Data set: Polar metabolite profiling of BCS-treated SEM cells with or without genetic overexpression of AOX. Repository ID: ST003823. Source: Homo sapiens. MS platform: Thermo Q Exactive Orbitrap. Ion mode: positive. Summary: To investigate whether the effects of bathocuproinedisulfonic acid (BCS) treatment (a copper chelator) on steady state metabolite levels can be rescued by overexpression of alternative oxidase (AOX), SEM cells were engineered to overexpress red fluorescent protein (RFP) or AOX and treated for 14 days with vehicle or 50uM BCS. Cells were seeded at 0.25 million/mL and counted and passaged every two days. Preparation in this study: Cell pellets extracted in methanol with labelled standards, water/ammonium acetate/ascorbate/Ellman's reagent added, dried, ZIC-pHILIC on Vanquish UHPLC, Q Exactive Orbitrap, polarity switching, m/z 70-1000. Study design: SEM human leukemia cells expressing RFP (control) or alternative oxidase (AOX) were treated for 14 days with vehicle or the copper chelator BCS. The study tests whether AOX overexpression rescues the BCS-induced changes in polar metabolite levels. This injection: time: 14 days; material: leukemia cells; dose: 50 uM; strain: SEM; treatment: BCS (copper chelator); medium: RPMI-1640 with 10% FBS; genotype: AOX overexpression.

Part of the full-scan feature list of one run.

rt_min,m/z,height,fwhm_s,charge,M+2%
11.78,211.018,1.1e5,15,-,-
11.78,238.037,7.4e4,11,-,-
11.78,233.026,4.1e4,9,-,-
11.78,465.031,3.5e4,6,-,-
11.81,164.067,1.8e5,404,-,-
11.81,193.008,6.7e4,15,-,-
11.81,617.691,3.7e4,72,-,-
11.81,211.002,3.6e4,8,-,-
11.83,123.040,2.6e5,72,1,15
11.83,195.025,1.5e5,12,-,-
11.83,366.064,5.7e4,17,-,-
11.86,236.051,5.2e4,11,-,-
11.86,82.013,3.9e4,72,-,-
11.86,247.055,3.8e4,11,-,-
11.88,617.817,9.1e4,43,-,-
11.88,134.966,5.0e4,14,-,-
11.91,613.153,2.5e5,14,1,-
11.91,164.103,1.7e5,17,-,-
11.91,590.087,9.3e4,12,-,-
11.91,635.137,3.9e4,14,-,-
11.91,156.948,3.5e4,14,-,-
11.94,248.076,1.2e5,11,-,-
11.94,616.157,9.9e4,15,1,-
11.94,270.058,3.8e4,8,-,-
11.94,205.154,3.7e4,12,-,-
11.96,428.081,2.4e5,15,1,-
11.96,277.102,1.3e5,11,-,-
11.96,619.160,1.2e5,11,1,-
11.96,410.071,1.0e5,15,-,-
11.96,433.037,7.1e4,12,-,-
11.96,427.085,6.7e4,14,-,-
11.96,455.020,3.6e4,6,-,-
11.96,259.092,3.6e4,9,-,-
11.99,322.075,2.1e5,11,-,-
11.99,454.095,1.5e5,11,-,-
11.99,746.093,7.9e4,12,-,-
11.99,278.086,7.2e4,12,-,-
12.01,164.920,5.8e4,15,-,-
12.04,263.087,2.3e5,12,-,-
12.04,142.938,1.8e5,12,-,-
12.04,262.887,7.9e4,9,-,-
12.04,215.081,6.6e4,11,-,-
12.06,249.071,1.6e5,11,-,-
12.06,245.076,9.4e4,14,-,-
12.09,621.312,5.8e4,17,-,-
12.09,621.933,4.7e4,8,-,-
12.11,506.943,5.4e5,17,1,19
12.11,364.097,1.7e5,12,-,-
12.11,618.067,1.2e5,41,-,-
12.11,412.106,8.0e4,9,-,-
12.11,528.924,7.3e4,14,-,-
12.11,563.945,6.6e4,17,-,-
12.11,621.563,5.5e4,15,-,-
12.11,97.026,4.8e4,14,-,-
12.11,568.091,4.5e4,21,-,-
12.11,522.929,4.3e4,11,-,-
12.14,547.971,3.6e5,15,1,15
12.14,384.075,3.4e5,14,1,-
12.14,506.957,2.4e5,15,-,-
12.14,444.029,2.4e5,18,1,-
12.14,523.970,1.6e5,15,1,-
12.14,528.939,9.8e4,18,-,-
12.14,175.180,9.5e4,54,-,-
12.14,830.669,6.7e4,12,-,-
12.14,340.061,5.4e4,18,-,-
12.14,97.028,5.4e4,17,-,-
12.14,705.789,4.8e4,55,-,-
12.14,990.908,4.6e4,11,-,-
12.14,566.921,4.4e4,20,-,-
12.14,569.950,4.2e4,18,-,-
12.17,389.031,2.3e5,14,1,-
12.17,405.005,6.5e4,15,-,-
12.17,524.954,5.9e4,18,-,-
12.17,621.187,5.1e4,21,-,-
12.17,561.965,4.5e4,15,-,-
12.17,261.992,3.8e4,12,-,-
12.17,466.011,3.7e4,26,-,-
12.19,417.968,1.3e5,18,-,-
12.19,370.095,1.2e5,12,-,-
12.19,292.981,6.8e4,12,-,-
12.19,621.438,6.5e4,38,-,-
12.19,375.051,5.6e4,12,-,-
12.19,307.076,3.9e4,8,-,-
12.22,706.219,1.7e5,20,-,-
12.22,709.641,1.1e5,43,-,-
12.22,310.007,1.0e5,12,-,-
12.22,618.193,8.8e4,14,-,-
12.22,372.033,5.5e4,20,-,-
12.22,830.586,5.5e4,25,-,-
12.22,830.418,4.1e4,23,-,-
12.24,710.071,3.0e5,35,-,-
12.24,710.214,2.1e5,46,-,-
12.24,250.987,1.5e5,424,-,-
12.24,617.942,1.4e5,54,-,-
12.24,706.075,1.2e5,41,-,-
12.24,297.055,8.3e4,14,-,-
12.24,314.963,4.3e4,11,-,-
12.24,264.071,3.9e4,12,-,-
12.24,176.994,3.8e4,9,-,-
12.24,340.026,3.7e4,11,-,-
